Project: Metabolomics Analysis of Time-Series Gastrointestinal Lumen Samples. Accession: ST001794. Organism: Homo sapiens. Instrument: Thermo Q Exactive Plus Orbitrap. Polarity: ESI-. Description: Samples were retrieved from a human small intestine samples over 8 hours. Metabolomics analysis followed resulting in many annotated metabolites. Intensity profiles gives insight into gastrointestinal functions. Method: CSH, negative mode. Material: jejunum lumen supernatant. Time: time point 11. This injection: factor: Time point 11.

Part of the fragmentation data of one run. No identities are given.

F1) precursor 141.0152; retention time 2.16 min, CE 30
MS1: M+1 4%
data = [(99.615, 999), (79.576, 861), (71.968, 829)]

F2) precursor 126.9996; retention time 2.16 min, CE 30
data = [(89.206, 999), (107.526, 974), (106.054, 878)]

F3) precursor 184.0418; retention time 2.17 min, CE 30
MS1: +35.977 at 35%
data = [(184.042, 999), (166.031, 114), (76.968, 64), (122.064, 17), (181.898, 16), (72.933, 13)]

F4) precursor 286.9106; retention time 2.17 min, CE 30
data = [(232.923, 999), (214.913, 68)]

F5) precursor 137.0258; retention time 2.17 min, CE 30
data = [(94.979, 999), (137.023, 72), (99.998, 65), (76.968, 63)]

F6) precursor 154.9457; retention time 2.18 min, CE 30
data = [(154.946, 999)]

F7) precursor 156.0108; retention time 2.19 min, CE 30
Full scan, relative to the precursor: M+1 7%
data = [(156.011, 999), (92.049, 479), (79.980, 43)]

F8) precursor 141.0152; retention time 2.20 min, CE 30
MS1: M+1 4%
data = [(92.461, 999)]

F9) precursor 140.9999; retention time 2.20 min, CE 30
data = [(88.465, 999)]

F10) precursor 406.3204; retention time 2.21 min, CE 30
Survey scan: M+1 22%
data = [(98.139, 999), (203.096, 995), (95.605, 827), (141.824, 813), (180.357, 706), (97.521, 701)]

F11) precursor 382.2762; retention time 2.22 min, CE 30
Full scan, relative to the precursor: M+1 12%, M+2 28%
data = [(199.366, 999), (259.314, 488), (76.871, 469), (107.125, 457), (139.534, 448), (80.349, 392)]

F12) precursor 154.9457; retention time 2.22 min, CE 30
data = [(154.946, 999), (154.977, 7)]

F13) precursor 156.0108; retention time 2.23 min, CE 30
data = [(156.011, 999), (92.049, 429), (79.979, 38)]

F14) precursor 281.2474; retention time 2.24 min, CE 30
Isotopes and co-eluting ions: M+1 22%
data = [(281.247, 999), (116.972, 10)]

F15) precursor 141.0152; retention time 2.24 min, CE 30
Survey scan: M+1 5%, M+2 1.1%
data = [(141.019, 999), (111.982, 719)]

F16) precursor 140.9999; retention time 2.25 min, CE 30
data = [(88.495, 999)]

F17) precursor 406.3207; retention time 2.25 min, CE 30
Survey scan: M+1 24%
data = [(201.251, 999), (85.671, 633), (179.231, 572), (185.516, 539)]

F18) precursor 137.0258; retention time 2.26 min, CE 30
data = [(94.979, 999), (76.968, 158), (70.700, 69)]

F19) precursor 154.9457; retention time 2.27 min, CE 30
data = [(154.946, 999), (72.992, 10)]

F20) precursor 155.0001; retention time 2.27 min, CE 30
data = [(72.991, 999), (106.087, 557)]

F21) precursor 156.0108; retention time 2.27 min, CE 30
data = [(156.011, 999), (92.049, 453), (78.972, 21)]

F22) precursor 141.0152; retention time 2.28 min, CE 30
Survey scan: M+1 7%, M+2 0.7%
data = [(141.019, 999), (73.360, 699), (122.795, 665), (95.847, 646), (72.208, 637)]

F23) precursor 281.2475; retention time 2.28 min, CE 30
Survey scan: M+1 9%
data = [(281.247, 999), (199.994, 8)]

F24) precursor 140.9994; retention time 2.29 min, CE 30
data = [(113.649, 999), (81.399, 983), (117.374, 958)]

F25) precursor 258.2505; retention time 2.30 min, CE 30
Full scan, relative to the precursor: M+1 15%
data = [(258.251, 999), (258.186, 9), (258.317, 5)]

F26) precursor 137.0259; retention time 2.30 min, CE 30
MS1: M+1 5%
data = [(94.979, 999), (76.968, 147), (98.784, 73), (112.592, 64)]

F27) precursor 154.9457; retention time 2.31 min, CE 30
data = [(154.946, 999), (72.991, 7)]

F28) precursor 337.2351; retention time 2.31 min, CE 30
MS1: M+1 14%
data = [(255.232, 999), (337.235, 171), (254.906, 55)]

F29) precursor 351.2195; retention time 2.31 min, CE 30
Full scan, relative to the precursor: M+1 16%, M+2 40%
data = [(255.232, 999)]

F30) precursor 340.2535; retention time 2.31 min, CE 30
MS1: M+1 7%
data = [(258.251, 999), (340.252, 154)]

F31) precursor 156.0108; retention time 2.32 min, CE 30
data = [(156.011, 999), (92.049, 458), (78.972, 21)]

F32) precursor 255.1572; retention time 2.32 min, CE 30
data = [(255.232, 999), (255.295, 11), (255.150, 8)]

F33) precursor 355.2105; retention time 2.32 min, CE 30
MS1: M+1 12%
data = [(255.232, 999), (98.970, 872), (259.253, 135), (257.239, 85), (256.235, 68)]

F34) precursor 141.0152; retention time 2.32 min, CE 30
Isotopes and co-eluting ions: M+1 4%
data = [(141.018, 999), (77.972, 591), (72.440, 573)]

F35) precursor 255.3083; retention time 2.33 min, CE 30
data = [(255.232, 999), (255.296, 12), (255.282, 7), (255.148, 6)]

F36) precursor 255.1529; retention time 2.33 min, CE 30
data = [(255.232, 999), (255.169, 9), (255.312, 8), (255.297, 6), (255.282, 6), (255.183, 5)]

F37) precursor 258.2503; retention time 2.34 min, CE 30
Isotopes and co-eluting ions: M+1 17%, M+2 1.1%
data = [(258.251, 999), (258.185, 11)]

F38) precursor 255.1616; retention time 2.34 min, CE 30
data = [(255.232, 999), (255.297, 9)]

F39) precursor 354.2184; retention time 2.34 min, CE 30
data = [(256.235, 999), (258.251, 397), (255.232, 394), (198.763, 40)]

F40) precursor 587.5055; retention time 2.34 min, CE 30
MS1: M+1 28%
data = [(255.232, 999)]

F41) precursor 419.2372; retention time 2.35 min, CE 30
data = [(255.232, 999), (337.235, 502), (141.015, 183)]

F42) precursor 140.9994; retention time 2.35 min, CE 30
data = [(76.124, 999)]

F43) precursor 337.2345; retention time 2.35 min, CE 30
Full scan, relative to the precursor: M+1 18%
data = [(255.232, 999), (337.235, 152)]

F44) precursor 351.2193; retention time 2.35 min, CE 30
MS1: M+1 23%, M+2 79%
data = [(255.232, 999)]

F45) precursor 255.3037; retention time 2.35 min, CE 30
data = [(255.232, 999), (255.294, 7), (255.166, 7), (255.153, 7)]

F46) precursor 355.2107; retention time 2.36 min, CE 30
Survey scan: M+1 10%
data = [(255.232, 999), (98.970, 956), (257.238, 105), (256.236, 71)]

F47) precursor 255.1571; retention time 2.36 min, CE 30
data = [(255.232, 999), (255.166, 12), (255.315, 7)]

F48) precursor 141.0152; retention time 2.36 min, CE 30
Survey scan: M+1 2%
data = [(104.695, 999), (100.498, 859), (105.259, 756)]

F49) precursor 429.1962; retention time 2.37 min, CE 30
data = [(172.956, 999), (154.946, 741), (255.234, 150)]

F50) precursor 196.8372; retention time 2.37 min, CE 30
data = [(82.990, 999), (118.123, 979), (154.945, 974)]

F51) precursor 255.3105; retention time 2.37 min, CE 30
data = [(255.232, 999), (255.170, 6), (255.294, 6)]

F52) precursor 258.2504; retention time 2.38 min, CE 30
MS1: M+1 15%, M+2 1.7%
data = [(258.251, 999), (258.186, 6)]

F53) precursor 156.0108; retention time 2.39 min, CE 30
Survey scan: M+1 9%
data = [(156.011, 999), (92.049, 467), (79.979, 23)]

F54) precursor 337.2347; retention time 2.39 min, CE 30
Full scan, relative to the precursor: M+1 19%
data = [(255.232, 999), (337.235, 192), (254.905, 76)]

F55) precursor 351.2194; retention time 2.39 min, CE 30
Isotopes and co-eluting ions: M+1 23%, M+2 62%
data = [(255.232, 999)]

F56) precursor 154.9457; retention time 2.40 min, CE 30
data = [(154.946, 999), (72.991, 9), (103.896, 6)]

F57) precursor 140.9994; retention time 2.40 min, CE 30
data = [(115.530, 999), (94.462, 958), (78.038, 942), (85.360, 907)]

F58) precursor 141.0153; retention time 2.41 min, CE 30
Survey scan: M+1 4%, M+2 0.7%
data = [(71.831, 999), (138.650, 981), (102.315, 949), (80.565, 946), (117.818, 874)]

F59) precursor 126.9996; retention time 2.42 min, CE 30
data = [(72.838, 999), (90.461, 923)]

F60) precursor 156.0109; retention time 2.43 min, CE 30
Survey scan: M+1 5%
data = [(156.011, 999), (92.049, 469), (78.972, 33), (79.979, 22)]

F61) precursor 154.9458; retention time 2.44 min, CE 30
data = [(154.946, 999), (72.991, 11)]

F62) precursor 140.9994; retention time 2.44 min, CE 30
data = [(110.274, 999)]

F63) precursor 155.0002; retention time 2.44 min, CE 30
data = [(72.991, 999)]

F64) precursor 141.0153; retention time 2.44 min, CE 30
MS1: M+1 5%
data = [(141.019, 999), (70.576, 863), (77.614, 836), (77.545, 725)]

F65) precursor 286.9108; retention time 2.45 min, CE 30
data = [(232.923, 999), (214.913, 80)]

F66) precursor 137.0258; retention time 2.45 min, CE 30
data = [(94.979, 999), (76.968, 145), (93.032, 86), (103.159, 74)]

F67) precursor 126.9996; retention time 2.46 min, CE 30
data = [(126.903, 999)]

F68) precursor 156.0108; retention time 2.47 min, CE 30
data = [(156.011, 999), (92.049, 431), (79.980, 36), (78.972, 18)]

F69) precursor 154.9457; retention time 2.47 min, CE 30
data = [(154.946, 999), (72.992, 10), (121.860, 6)]

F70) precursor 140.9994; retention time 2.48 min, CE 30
data = [(88.979, 999), (89.070, 923), (83.013, 920), (76.946, 919)]

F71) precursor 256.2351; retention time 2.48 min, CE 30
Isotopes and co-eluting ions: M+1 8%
data = [(256.235, 999), (184.043, 72), (173.956, 29), (203.091, 20), (155.946, 18), (211.876, 17), (215.258, 16)]

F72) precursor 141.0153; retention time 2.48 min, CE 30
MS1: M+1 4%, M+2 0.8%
data = [(89.912, 999), (133.046, 928)]

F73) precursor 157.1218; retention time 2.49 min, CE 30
data = [(157.122, 999), (113.925, 415), (93.052, 66), (96.975, 54), (98.937, 52), (75.007, 45), (98.970, 41), (75.030, 27)]

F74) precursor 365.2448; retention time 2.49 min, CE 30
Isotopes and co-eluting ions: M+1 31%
data = [(292.890, 999), (282.897, 368), (203.085, 278), (203.105, 193)]

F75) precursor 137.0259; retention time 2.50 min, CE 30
data = [(94.979, 999), (76.968, 122), (130.166, 69)]

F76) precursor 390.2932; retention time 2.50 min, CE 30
data = [(198.223, 999), (198.205, 310), (304.220, 300), (207.895, 278), (369.851, 273), (191.061, 268), (142.874, 265), (81.028, 250)]

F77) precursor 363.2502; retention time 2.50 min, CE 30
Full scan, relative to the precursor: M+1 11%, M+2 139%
data = [(281.247, 999), (363.250, 164)]

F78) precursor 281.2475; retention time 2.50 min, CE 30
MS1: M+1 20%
data = [(281.247, 999), (70.310, 11)]

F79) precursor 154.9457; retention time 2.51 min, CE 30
data = [(154.946, 999)]

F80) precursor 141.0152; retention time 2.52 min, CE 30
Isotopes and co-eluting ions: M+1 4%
data = [(107.498, 999), (134.419, 972)]

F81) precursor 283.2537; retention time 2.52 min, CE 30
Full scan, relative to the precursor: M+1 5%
data = [(283.254, 999), (70.812, 12), (197.335, 11)]

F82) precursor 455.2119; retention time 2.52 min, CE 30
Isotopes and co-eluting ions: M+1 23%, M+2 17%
data = [(172.956, 999), (154.946, 719), (281.248, 204)]

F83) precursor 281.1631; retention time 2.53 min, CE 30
data = [(70.310, 999)]

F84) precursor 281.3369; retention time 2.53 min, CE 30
data = [(281.247, 999), (281.171, 8), (281.304, 6), (281.319, 6)]

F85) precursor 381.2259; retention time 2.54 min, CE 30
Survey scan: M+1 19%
data = [(281.247, 999), (98.970, 682), (283.254, 123), (282.251, 59)]

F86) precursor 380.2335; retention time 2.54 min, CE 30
data = [(282.251, 999), (281.247, 332)]

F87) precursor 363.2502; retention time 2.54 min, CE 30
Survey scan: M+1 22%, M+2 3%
data = [(281.247, 999), (363.250, 171)]

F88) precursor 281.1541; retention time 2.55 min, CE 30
data = [(70.310, 999)]

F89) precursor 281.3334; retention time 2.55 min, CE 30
data = [(281.247, 999), (281.320, 8), (281.154, 6), (281.172, 5)]

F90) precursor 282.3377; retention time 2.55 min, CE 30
data = [(70.561, 999)]

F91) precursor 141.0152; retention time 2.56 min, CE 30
data = [(128.245, 999), (86.480, 907)]

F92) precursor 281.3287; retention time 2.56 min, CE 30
data = [(70.310, 999)]

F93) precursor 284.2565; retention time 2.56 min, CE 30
data = [(284.257, 999), (71.062, 11)]

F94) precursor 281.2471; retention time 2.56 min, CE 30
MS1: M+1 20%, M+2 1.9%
data = [(281.247, 999), (70.310, 12)]

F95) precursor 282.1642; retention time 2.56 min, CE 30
data = [(282.251, 999), (282.326, 8), (282.342, 7), (282.178, 7)]

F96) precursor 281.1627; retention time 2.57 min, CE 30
data = [(281.247, 999), (281.171, 7), (281.158, 6), (281.318, 6), (281.304, 6)]

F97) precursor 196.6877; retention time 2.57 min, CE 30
data = [(90.029, 999), (83.392, 899), (95.086, 849), (137.595, 773), (74.262, 769)]

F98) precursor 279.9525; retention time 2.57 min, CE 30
data = [(198.704, 999), (96.469, 942), (200.575, 883), (108.249, 831), (184.532, 820)]

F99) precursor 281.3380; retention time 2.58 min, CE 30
data = [(70.310, 999)]

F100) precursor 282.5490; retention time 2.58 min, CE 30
data = [(282.251, 999), (282.177, 9), (282.326, 7), (282.342, 7)]

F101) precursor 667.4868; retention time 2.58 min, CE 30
data = [(281.247, 999), (585.484, 383), (363.250, 364)]

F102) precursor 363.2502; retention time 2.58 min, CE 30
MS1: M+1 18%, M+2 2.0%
data = [(281.247, 999), (363.250, 184)]

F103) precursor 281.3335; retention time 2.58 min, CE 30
data = [(70.310, 999)]

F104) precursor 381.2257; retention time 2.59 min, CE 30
data = [(281.247, 999), (98.970, 630), (283.254, 134), (282.251, 85)]

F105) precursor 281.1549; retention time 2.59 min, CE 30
data = [(70.310, 999), (281.152, 416)]

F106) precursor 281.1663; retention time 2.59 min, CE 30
data = [(70.310, 999)]

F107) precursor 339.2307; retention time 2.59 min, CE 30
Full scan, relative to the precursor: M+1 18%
data = [(339.233, 999), (163.111, 724), (281.247, 53)]

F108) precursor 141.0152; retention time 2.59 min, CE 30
data = [(141.019, 999), (99.392, 623), (87.832, 574), (71.480, 497), (132.148, 446)]

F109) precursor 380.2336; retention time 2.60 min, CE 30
data = [(282.251, 999), (281.247, 342)]

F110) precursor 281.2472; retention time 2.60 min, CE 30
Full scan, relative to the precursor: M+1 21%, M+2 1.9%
data = [(281.247, 999), (281.322, 6)]

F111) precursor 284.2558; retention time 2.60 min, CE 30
data = [(284.256, 999), (199.479, 28), (71.062, 9)]

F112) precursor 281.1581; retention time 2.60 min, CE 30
data = [(70.310, 999)]

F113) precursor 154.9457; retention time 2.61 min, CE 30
data = [(154.946, 999)]

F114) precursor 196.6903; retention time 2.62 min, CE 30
data = [(154.946, 999), (97.038, 398)]

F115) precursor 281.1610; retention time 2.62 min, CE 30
data = [(70.310, 999)]

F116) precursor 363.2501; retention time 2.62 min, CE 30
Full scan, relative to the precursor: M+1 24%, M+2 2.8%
data = [(281.247, 999), (363.250, 192)]

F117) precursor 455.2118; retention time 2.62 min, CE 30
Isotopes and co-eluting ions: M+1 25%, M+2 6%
data = [(172.956, 999), (154.946, 693), (281.247, 196)]

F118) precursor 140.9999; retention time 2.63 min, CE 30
data = [(79.977, 999)]
